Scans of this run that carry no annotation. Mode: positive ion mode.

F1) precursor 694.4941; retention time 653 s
**> 25 %** 495.2675; 551.3201; 607.3911; 663.4458
**5–25 %** 383.1273; 423.3111; 439.2061; 553.3512; 608.3807; 609.3864; 663.5073; 664.4756; 665.4545; 676.6729
**≤ 5 %** 149.1330; 423.3620; 439.1861

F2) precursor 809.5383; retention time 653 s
**> 25 %** 147.0925; 663.4595; 724.6050; 809.5359
**5–25 %** 102.0888; 145.1287; 607.3979; 663.4329; 667.3185; 724.5925; 791.6516
**≤ 5 %** 146.1887

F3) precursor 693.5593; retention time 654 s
**> 25 %** 685.4308
**5–25 %** 386.3443; 495.2661; 551.3263; 607.3838; 608.3925; 664.4581; 675.6701
**≤ 5 %** 184.0747; 215.1436; 381.3854; 394.3933; 394.4143; 405.3532; 423.3578; 440.2005; 496.2646; 552.3198; 667.5940; 675.6997; 675.7316; 686.4384

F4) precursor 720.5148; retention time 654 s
**> 25 %** 299.2588; 384.3293; 385.3282; 667.5992; 703.6257
**5–25 %** 58.0666; 105.0720; 386.3264; 402.3455; 403.3578; 414.3710; 523.4625; 523.4790; 551.3097; 607.3917; 663.4547; 685.6007; 685.6552; 703.4741; 703.5928
**≤ 5 %** 285.2416; 385.2923; 386.3521; 403.3764; 414.3481; 414.3957; 663.4929; 695.6532

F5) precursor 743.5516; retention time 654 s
**> 25 %** 80.0507; 608.3929; 664.4531
**5–25 %** 81.0539; 495.2650; 496.2678; 551.3254; 552.3296; 663.4518; 685.4337
**≤ 5 %** 383.1402; 439.1993; 440.2056; 607.3898; 665.4590; 725.5703

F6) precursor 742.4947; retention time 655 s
**> 25 %** 80.0505; 495.2649; 551.3281; 607.3903; 663.4520; 742.4927
**5–25 %** 439.2035
**≤ 5 %** 383.1407; 664.4568; 724.5706

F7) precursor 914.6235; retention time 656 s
**> 25 %** 663.4498
**5–25 %** 207.1594; 235.1527; 252.1805; 495.2694; 551.3218; 607.3879; 680.5007
**≤ 5 %** 551.3434; 680.4670; 914.6331

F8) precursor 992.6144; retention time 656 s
**> 25 %** 663.4548
**5–25 %** 330.1696; 551.3299; 607.3920; 680.4798
**≤ 5 %** 495.2743

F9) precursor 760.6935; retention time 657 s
**> 25 %** 384.3251; 401.3496; 665.5970; 701.6172; 723.6017
**5–25 %** 495.2579; 496.2859; 683.5958; 683.6191; 697.6469; 723.5389; 724.5986
**≤ 5 %** 122.1021; 195.0405; 281.0465; 355.3087; 372.3516; 402.3406; 439.2022; 440.2146; 496.2642; 505.1021; 551.3433; 607.3939; 663.4844; 667.5817; 683.6516; 697.6828

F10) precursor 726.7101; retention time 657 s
**> 25 %** 381.3837; 645.6291; 663.6392; 681.6399; 685.4373
**5–25 %** 364.3580; 414.3669; 667.6494; 681.6768; 685.4039; 709.5616
**≤ 5 %** 100.1119; 137.1459; 382.3813; 384.3361; 414.3885; 663.6809; 681.6981; 686.4254; 686.4499; 686.4716; 708.6259

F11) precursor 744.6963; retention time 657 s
**> 25 %** 80.0511; 386.3405; 665.4606; 667.5827; 667.6144; 685.6222; 744.7014
**5–25 %** 81.0540; 384.3312; 401.3515; 403.3745; 495.2838; 496.2645; 497.2776; 609.3948; 645.6057; 663.5900; 664.4508; 681.5812; 726.5759
**≤ 5 %** 381.3890; 417.3807; 552.3430; 553.3270; 667.6618; 681.6489; 686.4531; 726.5886

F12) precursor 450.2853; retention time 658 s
**> 25 %** 133.0636; 147.0781; 181.0843
**5–25 %** 105.0677; 107.0489; 119.0834; 121.0642; 135.0815; 145.0649; 163.0724; 165.0879; 181.0971; 391.2072
**≤ 5 %** 60.0822; 75.0454; 91.0546; 109.0690; 117.0679; 135.0727; 223.1282; 223.1414; 433.2491

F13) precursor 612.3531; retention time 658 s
**> 25 %** 163.0755; 267.0024; 283.0451; 355.0705; 356.0724; 357.0686; 402.9867; 409.3828; 552.5323; 553.2945; 594.5618
**5–25 %** 95.0885; 121.0655; 133.0645; 145.0661; 147.0818; 223.0829; 223.1314; 231.2068; 268.0015; 268.9996; 282.0588; 309.2579; 327.1755; 328.9586; 343.1548; 417.0326; 612.3481

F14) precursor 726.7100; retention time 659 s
**> 25 %** 381.3828; 645.6093; 645.6349; 663.6426; 681.6392; 685.4272
**5–25 %** 100.1135; 311.2528; 311.2674; 364.3570; 382.3966; 546.5310; 649.6572; 663.6122; 667.6266; 681.5986; 686.4244; 708.5685
**≤ 5 %** 81.0704; 95.0875; 276.2682; 646.6326; 648.6346; 667.6868; 685.4738; 686.4578; 690.6552

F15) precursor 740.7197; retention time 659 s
**> 25 %** 381.3832; 645.6309; 663.6447; 681.6477
**5–25 %** 364.3464; 384.3348; 384.3431; 386.3500; 414.3780; 667.6577; 695.7076; 705.5433; 722.6523; 723.5335
**≤ 5 %** 79.0555; 100.1140; 131.0844; 384.3265; 414.3608; 424.3651; 547.4659; 645.5824; 645.6777; 667.6193; 677.6913; 722.6296

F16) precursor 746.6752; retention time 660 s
**> 25 %** 384.3266; 401.3514; 665.5948; 701.6142
**5–25 %** 285.2431; 339.2892; 549.4832; 683.6050
**≤ 5 %** 105.0700; 117.0698; 184.0736; 299.2578; 311.2552; 353.2946; 355.2962; 367.2958; 386.3412; 550.4943; 567.4982; 666.5845; 666.6077; 669.6072; 669.6356; 693.6279; 702.6193; 711.6381; 728.6117; 746.6712

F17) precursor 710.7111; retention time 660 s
**> 25 %** 647.6403; 665.6545
**5–25 %** 381.3765; 423.3688; 633.6094; 665.4639; 674.6674; 692.6581
**≤ 5 %** 364.3681; 366.3741; 383.3895; 383.4043; 693.5392; 693.6006

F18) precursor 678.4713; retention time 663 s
**> 25 %** 137.0450; 191.1786; 204.1225; 291.2312; 537.5018; 660.5923; 661.4375
**5–25 %** 71.0842; 85.1033; 110.0354; 133.0830; 152.0561; 247.1997; 278.2404; 537.4868; 593.5479

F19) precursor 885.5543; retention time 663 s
**> 25 %** 547.2319; 607.2510; 885.5613
**5–25 %** 579.2466; 606.2439
**≤ 5 %** 678.5049; 857.5109; 857.5419; 857.5667

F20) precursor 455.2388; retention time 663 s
**> 25 %** 455.2340
**5–25 %** 438.3533
**≤ 5 %** 89.0585; 101.0619; 105.0686; 106.0721; 116.9678; 149.0254; 413.1654; 438.3209

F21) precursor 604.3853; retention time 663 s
**> 25 %** 177.1270; 207.1017; 219.1376; 263.1631; 475.2363; 604.3914
**5–25 %** 87.0454; 121.0645; 163.0785; 269.2528; 302.2871; 531.2808; 546.4836; 568.5049; 586.5419; 587.5412
**≤ 5 %** 214.2557; 531.3029

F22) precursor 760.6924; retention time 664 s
**> 25 %** 384.3239; 401.3491; 665.5967; 701.6164
**5–25 %** 355.3017; 683.6005; 760.6833
**≤ 5 %** 105.0693; 117.0718; 131.0842; 159.1113; 184.0748; 199.1427; 257.1920; 272.2083; 286.2169; 349.2852; 355.3221; 367.2899; 367.3093; 372.3421; 399.3374; 647.5943; 663.4879; 666.6046; 666.6152; 683.6559; 702.6150

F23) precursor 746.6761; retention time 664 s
**> 25 %** 384.3283; 401.3530; 665.5958; 701.6196
**5–25 %** 285.2427; 339.2924; 549.4846; 683.6094; 707.5948; 746.6748
**≤ 5 %** 105.0671; 131.0849; 353.2849; 355.3040; 367.3019; 386.3315; 666.6011; 669.6205; 693.6207; 702.6255; 707.6340

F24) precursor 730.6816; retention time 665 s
**> 25 %** 386.3420; 667.6096; 685.6207; 723.5988
**5–25 %** 384.3282; 401.3502; 403.3718; 414.3736; 694.6235; 695.6204; 695.6490; 712.6053; 713.6507; 730.6774
**≤ 5 %** 105.0723; 117.0685; 355.2982; 367.3087; 385.3336; 387.3571; 413.3575; 431.4011; 589.5042; 667.5679; 668.5906; 668.6232; 695.5768; 724.6315

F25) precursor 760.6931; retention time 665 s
**> 25 %** 384.3250; 401.3531; 665.5981; 683.6089; 701.6143
**5–25 %** 701.6536
**≤ 5 %** 105.0712; 184.0732; 201.1645; 355.2985; 367.2955; 386.3360; 402.3538; 414.3642; 581.5389; 666.6046; 667.6177; 700.5948; 702.6199

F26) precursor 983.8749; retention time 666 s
**> 25 %** 665.5961; 983.8749
**5–25 %** 384.3274; 401.3531; 683.6046; 947.8546; 965.8604
**≤ 5 %** 264.2621; 384.2997; 666.5906; 683.5746; 947.8271; 966.8812

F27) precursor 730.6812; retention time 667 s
**> 25 %** 384.3257; 386.3381; 667.6099; 685.6184
**5–25 %** 355.2944; 367.2982; 401.3492; 403.3657; 414.3747; 665.5914; 695.6389; 713.6470; 730.6766
**≤ 5 %** 105.0685; 117.0698; 131.0854; 145.1009; 187.1484; 384.2968; 385.3307; 431.3914; 589.5067; 649.6035; 665.6236; 694.6270; 694.6464; 695.6783; 712.6435

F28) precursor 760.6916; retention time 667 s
**> 25 %** 384.3266; 401.3495; 665.5950; 701.6196
**5–25 %** 683.6092; 701.5806
**≤ 5 %** 105.0712; 131.0823; 184.0746; 311.2595; 327.2929; 355.2973; 367.3001; 385.3444; 386.3415; 563.4833; 563.5095; 666.5876; 667.6319; 683.5809

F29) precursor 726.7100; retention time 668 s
**> 25 %** 645.6290; 681.6530
**5–25 %** 136.0621; 364.3546; 381.3849; 662.4900; 663.6149; 663.6384; 663.6652; 667.6532
**≤ 5 %** 100.1121; 364.3753; 381.3583; 645.6732; 649.6533; 662.5176; 662.5454; 667.6998; 681.7098; 682.6441; 709.6509

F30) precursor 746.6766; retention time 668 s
**> 25 %** 384.3254; 401.3518; 665.5954; 701.6172; 723.5982
**5–25 %** 355.3011; 683.6071
**≤ 5 %** 105.0702; 117.0688; 131.0846; 185.1305; 367.3003; 386.3367; 402.3614; 404.3687; 412.3613; 666.6055; 669.6226; 683.6627; 684.5848; 684.6132; 687.6260; 693.6225; 702.6160; 702.6502; 723.5296; 729.6273

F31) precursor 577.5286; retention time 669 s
**> 25 %** 559.5196
**5–25 %** 304.2855; 333.2879; 333.3009; 513.5179; 541.4863; 541.5092; 541.5494
**≤ 5 %** 123.0543; 276.2705; 559.4824

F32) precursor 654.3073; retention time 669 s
**> 25 %** 654.3060
**5–25 %** 133.0639; 145.0644; 159.0821; 163.0735; 469.2057; 636.5924
**≤ 5 %** 105.0707; 107.0486; 119.0457; 121.0633; 131.0869; 147.0789; 171.0755; 183.0784; 185.0973; 189.0857; 211.1164; 221.0800; 263.1001; 265.1235; 269.1194; 293.1179; 307.1330; 325.1451; 351.1630; 619.2413; 636.6227

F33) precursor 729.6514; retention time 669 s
**> 25 %** 384.3293; 401.3535; 667.6078; 679.5853; 693.6226; 729.6489
**5–25 %** 195.0373; 385.3262; 412.3492; 414.3597; 429.3510; 429.3803; 666.5673; 666.5830; 666.6048; 667.6284; 679.5374; 684.5966; 694.6390; 695.6408; 711.6087; 711.6539; 713.7032
**≤ 5 %** 358.2255; 402.3460; 402.3687; 412.3656; 549.5438

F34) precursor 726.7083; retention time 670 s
**> 25 %** 381.3841; 384.3255; 645.6289; 663.6404; 681.6486
**5–25 %** 364.3564; 401.3522; 649.6306; 665.6105; 681.6086
**≤ 5 %** 100.1122; 105.0729; 131.0870; 236.1533; 300.2227; 355.2868; 384.3551; 453.3438; 488.3943; 546.5347; 649.6682; 665.5774; 667.6498; 667.6958; 682.6541; 691.5786; 708.5692; 709.5441

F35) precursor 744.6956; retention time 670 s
**> 25 %** 386.3433; 403.3671; 667.6051; 685.6182
**5–25 %** 381.3793; 384.3260; 401.3517; 645.6268; 663.5751; 668.6165; 744.6918
**≤ 5 %** 105.0657; 278.2802; 355.2945; 382.3134; 384.3564; 387.3553; 414.3647; 663.5491; 667.6835; 681.5823; 709.6530; 726.5743; 726.6111; 726.6426

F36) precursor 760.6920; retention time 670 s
**> 25 %** 384.3279; 401.3525; 665.5974; 701.6183
**5–25 %** 683.6092
**≤ 5 %** 184.0736; 299.2598; 327.2918; 339.2874; 355.2899; 355.3068; 386.3443; 402.3495; 563.5051; 666.5861; 666.6249; 683.5699; 702.6522

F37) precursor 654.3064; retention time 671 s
**> 25 %** 654.3013
**5–25 %** 107.0479; 121.0651; 133.0625; 145.0629; 159.0796; 163.0762; 469.1964; 619.2582; 636.5480
**≤ 5 %** 105.0669; 131.0850; 161.0557; 185.0954; 189.0896; 239.1122; 251.1032; 263.1103; 293.1263; 325.1487; 351.1537; 569.4430; 619.5681

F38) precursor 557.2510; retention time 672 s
**> 25 %** 557.2455
**5–25 %** 539.5104; 539.5373
**≤ 5 %** 303.2170; 443.1726; 501.2253

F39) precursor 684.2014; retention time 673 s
**> 25 %** 341.0179; 355.0705; 429.0890; 684.2001
**5–25 %** 73.0475; 147.0652; 207.0333; 221.0834; 266.9988; 281.0511; 400.9846
**≤ 5 %** 105.0707; 223.0621; 295.1080; 324.9852; 326.9662; 342.0282; 359.0270; 385.3264; 415.0447; 445.1201; 475.0078; 489.0461; 563.0687; 648.6243; 648.6583; 666.6023; 666.6284

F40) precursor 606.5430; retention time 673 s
**> 25 %** 606.5445
**≤ 5 %** 177.1277; 207.0990; 265.1765; 588.4745; 589.5646

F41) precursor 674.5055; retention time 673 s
**> 25 %** 358.3089; 639.5820; 657.5908
**5–25 %** 375.3323; 384.3234; 401.3528; 657.5688
**≤ 5 %** 89.0614; 105.0690; 145.0998; 287.2568; 355.3042; 606.5326; 621.5509

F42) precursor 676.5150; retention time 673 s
**> 25 %** 136.0611; 676.5150
**5–25 %** 358.3191; 641.5760
**≤ 5 %** 80.0485; 175.1454; 283.2670; 360.3076; 375.3405; 379.2803; 379.2982; 401.3445; 461.3575; 535.4948; 618.5526; 639.5555; 659.4357; 659.5282; 659.5881

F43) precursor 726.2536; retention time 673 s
**> 25 %** 381.3841; 645.6282; 663.6472; 681.6500
**5–25 %** 364.3517; 672.5724
**≤ 5 %** 100.1127; 203.1795; 384.4098; 488.4117; 546.5183; 627.6153; 645.6782; 649.6466; 649.6808; 676.5068; 685.4376; 708.6558; 708.6859

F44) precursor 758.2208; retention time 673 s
**> 25 %** 414.3721; 559.5331; 596.5593; 665.5852; 695.6204; 695.6519; 740.5922; 758.2198
**5–25 %** 74.0968; 147.0650; 221.0864; 277.2610; 277.2744; 281.0427; 384.3282; 401.3437; 415.0336; 596.5920; 663.5760; 705.6191; 738.6174; 740.6302
**≤ 5 %** 105.0706; 341.0115

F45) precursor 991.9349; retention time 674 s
**> 25 %** 381.3853; 645.6155; 645.6385; 663.6378; 673.6469; 673.6770; 691.6691; 973.8876
**5–25 %** 100.1167; 276.2773; 409.4257; 663.6653; 673.7102; 973.9361
**≤ 5 %** 955.8928

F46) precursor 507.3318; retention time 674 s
**> 25 %** 507.3286
**5–25 %** 116.9692; 195.0379

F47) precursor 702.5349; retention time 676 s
**> 25 %** 384.3243; 385.3283; 666.5978; 667.6094
**5–25 %** 386.3399; 401.3507; 402.3553; 403.3662; 684.6102; 685.6220
**≤ 5 %** 105.0699; 117.0702; 131.0854; 145.1010; 355.2989; 356.3038; 358.3079; 367.2968; 368.3019; 639.5799; 657.5925; 665.5966; 702.5303

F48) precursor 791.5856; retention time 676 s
**> 25 %** 384.3235; 385.3301; 386.3417; 401.3548; 666.5992; 723.6020; 791.5839
**5–25 %** 355.3090; 367.3016; 402.3654; 666.6398; 667.6105; 702.6084; 706.6233
**≤ 5 %** 90.0910; 95.0879; 105.0691; 117.0676; 131.0850; 183.1117; 196.1176; 253.1979; 356.2900; 356.3018; 402.3499; 403.3710; 684.6235; 706.5566

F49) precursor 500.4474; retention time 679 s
**> 25 %** 80.0499; 95.0860; 102.1257; 123.1202; 133.1029; 163.1486

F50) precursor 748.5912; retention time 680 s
**> 25 %** 667.6044; 703.6263
**5–25 %** 184.0731; 327.2898; 384.3293; 385.3315; 386.3310; 401.3491; 402.3559; 403.3584; 551.5039; 665.6078; 666.6062; 685.6145; 702.6252
**≤ 5 %** 299.2332; 299.2609; 368.3023; 402.3778; 552.5089; 586.5709; 665.5822; 666.5728; 667.6628; 684.6061; 713.6326; 731.6257; 731.7097

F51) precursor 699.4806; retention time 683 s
**> 25 %** 384.3278; 401.3543; 452.4324; 452.4562; 663.5778; 663.5995; 681.5696; 681.5966; 681.6240
**5–25 %** 105.0734; 150.0768; 355.2986; 359.3047; 384.3140; 399.3397; 452.5003; 470.4345; 470.4682; 640.5770; 676.5026; 681.6482; 681.6777
**≤ 5 %** 95.0893; 382.2981

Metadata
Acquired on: TripleTOF 5600
Study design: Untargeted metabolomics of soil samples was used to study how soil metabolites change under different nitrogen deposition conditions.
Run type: pooled QC
Method: positive mode, TripleTOF 5600
Project: Nitrogen deposition soil samples
